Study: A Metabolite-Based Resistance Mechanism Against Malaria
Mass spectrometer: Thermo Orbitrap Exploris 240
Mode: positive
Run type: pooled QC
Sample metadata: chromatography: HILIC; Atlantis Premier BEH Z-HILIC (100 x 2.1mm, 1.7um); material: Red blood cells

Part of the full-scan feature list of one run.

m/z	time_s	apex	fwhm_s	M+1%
521.1242	603	7.2e4	9	41
132.1017	604	3.9e5	14	-
841.3884	604	8.3e4	8	-
118.0860	605	4.7e5	15	-
130.1588	605	3.2e5	13	-
113.1071	606	4.9e5	45	-
72.0807	606	2.8e5	119	-
210.1961	606	1.1e5	130	-
115.1228	607	4.6e5	59	-
139.1227	607	3.1e5	174	-
494.8109	607	2.9e5	7	-
182.1649	607	2.1e5	148	-
143.1540	607	1.2e5	151	-
130.1588	607	3.3e5	8	-
129.1020	607	2.1e5	42	-
184.1805	608	2.7e5	117	-
116.1068	608	1.1e5	152	-
470.8109	609	1.3e5	11	-
303.8833	609	1.3e5	8	-
69.0446	609	7.9e4	121	-
511.8376	609	7.0e4	10	-
106.0496	610	1.0e5	3	-
192.9983	611	1.9e5	11	-
134.0639	611	1.7e5	5	17
191.1388	611	1.1e5	9	-
231.9774	612	1.2e5	8	-
87.0551	614	2.7e5	7	-
318.0253	614	2.3e5	6	-
284.1061	614	1.5e5	7	-
331.0596	614	1.4e5	7	-
155.0425	614	1.2e5	6	-
472.0605	614	1.1e5	6	-
303.0608	614	1.0e5	6	-
343.0154	614	7.9e4	6	-
177.0244	615	5.0e5	10	-
118.0860	615	4.7e5	4	-
194.1173	615	4.4e5	17	-
247.1084	615	4.0e5	7	-
132.1017	615	3.9e5	95	-
83.0601	615	2.0e5	423	-
434.1268	615	1.4e5	5	-
841.1657	615	1.2e5	6	-
171.0164	615	1.0e5	6	-
252.1439	615	9.5e4	9	-
537.1939	615	9.3e4	5	-
88.0391	615	8.7e4	7	-
504.2109	615	8.0e4	3	-
450.1008	615	7.1e4	5	-
291.0144	617	1.1e5	6	-
110.0568	618	1.3e5	8	-
118.0860	619	4.7e5	8	-
144.1381	619	7.7e4	130	-
150.0135	620	7.2e4	5	-
494.8110	621	3.0e5	4	-
245.1128	624	1.1e5	8	15
236.0792	625	6.4e5	5	-
255.1006	625	5.9e5	8	8
263.0822	625	1.9e5	4	-
247.1083	625	1.3e5	4	-
195.1544	629	2.1e5	9	-
189.1343	629	1.5e5	10	-
157.1333	629	9.8e4	194	-
247.0574	630	1.0e5	7	-
494.8108	631	3.3e5	7	-
303.8833	631	1.5e5	8	-
114.0911	631	1.5e5	230	-
470.8108	631	1.3e5	8	-
384.1873	633	1.2e5	8	16
194.1172	635	3.7e5	13	-
438.3782	635	7.0e4	244	-
203.2227	636	1.5e5	9	-
220.1053	637	2.3e5	7	-
365.1047	637	1.1e5	7	12
433.0922	637	9.7e4	8	13
841.3893	637	8.5e4	5	-
230.1132	638	6.7e5	7	10
323.1444	638	3.7e5	7	15
344.0906	638	1.1e5	8	15
118.0860	639	4.7e5	29	-
195.0795	644	6.6e5	7	8
240.1802	644	1.5e5	182	-
274.0918	645	5.0e5	7	12
375.2233	645	3.6e5	8	18
314.0842	645	1.5e5	6	14
292.1023	645	1.2e5	7	-
890.7050	646	8.2e4	9	-
113.1071	647	4.2e5	15	-
198.0846	650	2.5e5	9	-
220.0665	650	7.7e4	6	-
159.0762	651	2.3e5	8	6
112.0867	652	2.0e5	10	-
74.0957	653	1.6e5	13	-
348.0698	654	4.9e5	14	11
370.0517	654	7.1e4	13	-
214.0585	657	1.8e5	7	-
495.0774	657	1.1e5	8	-
517.0593	657	9.0e4	7	-
290.1342	658	6.1e5	6	11
218.1244	658	1.6e5	5	-
890.5877	658	1.1e5	7	-
148.0562	658	9.9e4	6	-
841.4451	658	8.5e4	7	-
132.0765	658	8.3e4	8	-
84.0442	659	4.9e5	6	-
263.0822	659	4.5e5	6	9
194.1172	659	4.4e5	24	-
102.0547	659	3.2e5	6	-
333.0600	659	1.8e5	7	16
247.1083	659	1.4e5	5	-
207.9979	659	1.4e5	11	-
277.0615	659	1.1e5	5	-
147.0762	659	9.0e4	7	-
312.1161	659	8.3e4	5	-
351.1579	659	8.2e4	8	-
355.0419	659	7.3e4	9	-
352.0304	659	7.2e4	5	-
118.0860	660	5.1e5	52	-
192.0240	660	4.3e5	9	6
225.1264	660	4.0e5	6	8
841.3334	660	1.3e5	5	-
361.0589	660	1.2e5	8	-
890.9414	660	1.2e5	6	-
351.0327	660	1.2e5	7	-
227.0336	660	1.0e5	10	-
373.0145	660	9.9e4	7	-
480.1129	660	7.4e4	5	-
154.1336	660	7.0e4	11	-
233.1604	661	1.3e5	7	-
246.9770	662	1.1e5	6	-
348.0245	662	9.5e4	4	-
470.1086	662	9.3e4	4	-
102.1275	663	2.6e5	341	-
374.3007	663	1.3e5	18	-
216.2066	663	7.3e4	12	-
194.1172	664	4.1e5	11	-
397.2049	664	8.4e4	7	-
890.7638	665	8.2e4	17	-
841.1661	665	7.7e4	16	-
216.0628	666	5.6e5	7	5
238.0447	667	1.2e5	7	-
113.1071	669	4.1e5	11	-
170.1649	671	8.6e4	11	-
194.1172	674	3.6e5	6	-
369.0755	675	1.0e5	7	-
890.7644	678	1.3e5	6	-
287.2437	679	3.9e5	7	16
352.0544	679	1.7e5	9	13
368.0283	679	9.0e4	9	-
346.0464	680	2.8e5	7	13
841.2779	680	1.4e5	6	-
637.1557	680	8.9e4	7	33
309.0884	680	8.1e4	7	-
615.1737	681	1.3e5	6	-
890.9408	682	1.0e5	7	-
374.0362	682	7.0e4	9	-
841.4999	686	8.0e4	4	-
841.3335	688	1.2e5	4	-
309.1287	689	1.4e5	7	12
252.1074	690	1.3e5	7	-
156.1492	691	2.8e5	10	9
457.1679	692	3.8e5	10	19
115.1227	695	3.6e5	222	-
474.1030	696	2.1e5	7	15
757.1998	699	7.3e4	10	-
797.1057	700	1.3e5	6	-
841.1100	701	1.2e5	10	-
371.2555	701	1.1e5	12	-
206.6503	701	7.6e4	24	-
841.2773	703	2.8e5	13	-
411.2959	703	1.1e5	20	-
370.2460	703	8.0e4	11	-
137.0454	704	1.0e5	15	-
891.0587	705	1.3e5	6	-
841.6663	705	7.6e4	17	-
891.0003	706	2.0e5	4	-
890.5865	706	1.6e5	6	-
841.4448	706	1.4e5	18	-
284.2063	706	1.3e5	138	-
841.5560	706	1.2e5	5	-
891.1177	706	8.0e4	4	-
180.1312	706	7.5e4	7	-
841.3332	707	2.9e5	7	-
103.1227	707	8.8e4	196	-
223.6336	707	7.7e4	7	-
446.2599	708	1.3e5	7	22
306.0927	708	8.8e4	6	-
357.2679	708	7.1e4	10	-
179.6268	708	8.5e4	13	-
199.6414	708	7.0e4	12	-
358.2463	709	3.5e5	13	-
890.7637	709	3.4e5	7	-
860.7246	709	1.1e5	6	-
428.0271	709	1.1e5	18	-
490.2497	709	1.0e5	7	-
619.6868	709	8.9e4	42	-
309.1288	709	7.7e4	7	-
393.0175	710	2.3e5	19	-
841.2220	710	2.1e5	5	-
428.2860	710	2.1e5	10	26
890.7049	710	1.9e5	7	-
797.1053	710	1.5e5	8	-
841.5003	710	1.4e5	5	-
841.6115	710	1.0e5	19	-
303.0675	710	9.6e4	6	-
394.1116	710	7.7e4	14	-
194.1172	711	3.9e5	4	-
719.0821	711	2.7e5	11	25
387.0095	711	2.5e5	19	14
890.9411	711	2.2e5	5	-
890.8230	711	1.5e5	19	-
300.2012	711	1.3e5	352	-
74.0959	711	1.1e5	44	-
90.0911	711	1.1e5	344	-
796.8411	711	9.8e4	8	-
757.4009	711	9.6e4	5	-
408.9915	711	8.7e4	19	-
180.1314	711	8.5e4	7	-
797.1581	712	1.4e5	6	-
350.0508	712	1.3e5	13	-
797.3687	712	1.1e5	9	-
273.9879	713	2.1e5	5	-
232.9614	713	2.0e5	5	-
137.0455	714	6.7e5	15	6
482.0911	714	3.9e5	9	14
841.5563	714	1.6e5	10	30
138.0580	714	1.2e5	9	-
757.3005	714	9.2e4	6	-
520.0378	714	7.4e4	10	-
184.1805	717	1.9e5	162	-
890.7047	717	1.9e5	6	-
205.0815	717	9.5e4	6	-
797.0530	718	2.1e5	6	-
336.1396	718	1.9e5	7	-
619.0181	718	1.3e5	37	-
249.1077	719	2.6e5	7	-
194.1172	720	4.1e5	25	-
619.3524	724	1.3e5	33	-
526.1048	724	8.2e4	8	-
504.1230	725	2.1e5	9	17
175.1438	726	4.8e5	7	10
178.0584	726	4.1e5	9	-
110.0710	726	3.0e5	11	7
115.0878	726	2.0e5	10	-
200.0403	726	1.3e5	10	-
258.0016	726	9.8e4	10	-
161.0932	726	8.8e4	10	-
843.7216	726	7.0e4	14	-
254.9933	727	4.6e5	6	-
261.0134	727	1.1e5	6	-
274.1029	727	1.0e5	6	-
206.0245	727	7.5e4	6	-
111.0551	727	7.3e4	16	-
490.2500	729	1.5e5	7	19
157.0735	729	1.1e5	9	-
260.1964	729	8.7e4	7	-
184.0785	729	7.9e4	10	-
796.7890	729	7.6e4	3	-
203.2227	730	1.6e5	13	-
841.0537	731	1.1e5	6	152
130.0860	732	3.4e5	10	-
843.5564	732	7.6e4	7	-
73.7909	733	1.3e5	6	-
843.7784	733	9.4e4	9	-
189.1523	733	9.1e4	10	-
574.0937	734	8.5e4	9	-
73.7910	735	4.8e5	3	-
891.0590	736	1.5e5	8	-
708.0790	736	1.1e5	13	-
73.9022	736	8.2e4	7	-
375.1980	737	1.3e5	6	-
841.6668	737	1.1e5	4	52
797.4749	737	9.8e4	7	-
799.2114	737	8.0e4	9	-
843.8338	737	7.3e4	21	-
763.0317	738	1.5e5	8	-
764.0388	738	1.4e5	7	-
683.0885	738	1.4e5	7	58
690.5706	738	1.0e5	6	-
225.1264	739	5.6e5	8	12
184.0730	739	3.9e5	7	-
73.9025	739	1.8e5	5	-
335.0633	739	1.8e5	35	13
425.1959	739	1.5e5	8	25
332.5613	739	1.5e5	5	-
841.6117	739	1.4e5	8	-
383.1490	739	1.1e5	7	-
292.0575	739	7.8e4	7	-
239.1057	740	1.7e5	7	-
702.0707	740	1.2e5	11	-
657.3719	740	1.1e5	16	86
797.5276	740	7.7e4	8	-
656.8817	740	7.5e4	8	-
664.0864	741	1.6e5	7	-
306.1290	741	1.3e5	7	-
757.2502	741	1.2e5	9	-
136.0615	741	1.2e5	357	-
757.4508	741	9.6e4	6	-
757.1004	741	7.2e4	10	-
586.3366	742	3.0e5	15	62
263.0522	742	1.1e5	14	-
205.1543	743	1.8e5	9	-
757.3514	743	1.5e5	7	-
522.2019	743	7.6e4	7	-
194.1172	744	3.5e5	14	-
587.3395	744	7.3e4	19	-
843.9997	746	7.1e4	8	57
757.1507	746	1.2e5	11	-
840.4420	746	7.3e4	8	-
757.4010	747	1.1e5	11	-
621.8547	747	7.8e4	15	-
799.2103	747	7.4e4	9	-
100.1118	749	1.7e5	359	-
893.1170	750	7.7e4	10	48
117.1384	752	1.5e5	16	-
796.8421	753	8.3e4	10	-
303.8832	756	1.1e5	6	-
274.1030	756	1.1e5	7	-
194.1172	759	3.5e5	11	-
276.1185	761	2.3e5	7	14
191.0659	762	7.2e4	13	-
797.4214	763	9.7e4	10	-
799.3687	764	1.0e5	7	-
167.0125	766	4.3e5	342	-
114.0547	766	9.2e4	150	-
213.0900	767	1.1e5	6	-
194.1172	768	3.3e5	11	-
243.1573	769	1.4e5	9	27
843.4982	769	8.3e4	11	-
843.3873	769	7.4e4	14	-
797.2114	771	3.3e5	14	-
759.6007	771	7.4e4	7	-
890.9413	772	2.4e5	10	-
841.5560	772	2.3e5	22	-
797.3695	772	1.5e5	21	-
891.1775	772	8.2e4	11	59
841.7785	772	8.0e4	15	-
721.2867	772	7.2e4	4	-
175.1186	773	6.3e5	3	-
244.1652	773	4.6e5	6	13
890.8233	773	4.1e5	25	-
797.1589	773	4.0e5	6	-
841.1107	773	3.4e5	6	-
796.8951	773	2.3e5	6	-
890.4696	773	2.2e5	5	-
203.2226	773	1.5e5	6	-
757.4512	773	1.3e5	6	-
840.9984	773	9.9e4	6	-
759.4509	773	8.4e4	6	-
799.5267	773	8.2e4	11	-
796.3698	773	7.0e4	5	-
219.1336	773	7.0e4	6	-
890.8823	774	3.0e5	17	-
797.2639	774	2.7e5	5	-
759.3508	774	1.3e5	7	-
129.1384	774	1.1e5	8	-
840.9437	774	8.7e4	7	-
893.1167	774	8.3e4	14	53
614.3462	777	1.1e5	23	-
615.0150	777	8.3e4	20	-
841.7790	778	9.1e4	15	109
189.1594	778	7.3e4	6	-
142.0261	780	3.0e5	30	-
495.1009	780	1.6e5	6	-
298.0963	780	8.7e4	9	-
843.4432	780	7.9e4	9	123
843.7223	781	1.0e5	6	-
757.4513	781	9.8e4	5	-
797.4224	781	9.6e4	6	-
260.0525	781	8.4e4	6	-
851.9714	781	8.0e4	22	-
796.9477	782	3.2e5	6	-
796.8423	782	2.0e5	9	-
891.2363	782	7.7e4	9	-
890.5876	783	3.3e5	9	-
846.8325	783	1.3e5	5	-
757.5023	783	1.3e5	10	-
74.0974	783	1.1e5	12	-
890.6465	783	4.1e5	13	-
890.5291	783	3.5e5	8	-
70.0649	783	2.5e5	6	-
891.1174	783	2.2e5	4	-
896.6455	783	1.8e5	7	-
721.2873	783	1.2e5	8	-
614.6805	783	1.1e5	18	-
779.4257	783	1.1e5	7	-
846.7763	783	1.0e5	10	-
896.4096	783	9.8e4	12	-
893.2358	783	9.4e4	13	-
852.4728	783	8.5e4	18	-
129.1132	783	8.5e4	12	-
730.8341	783	8.4e4	8	-
857.4681	783	8.4e4	10	-
843.5552	783	8.2e4	8	124
846.9440	783	7.2e4	9	-
197.1005	784	4.2e5	10	-
779.5172	784	1.6e5	9	-
852.1384	784	1.5e5	11	-
757.1508	784	1.4e5	6	-
759.4002	784	1.0e5	8	-
506.9956	784	8.7e4	9	-
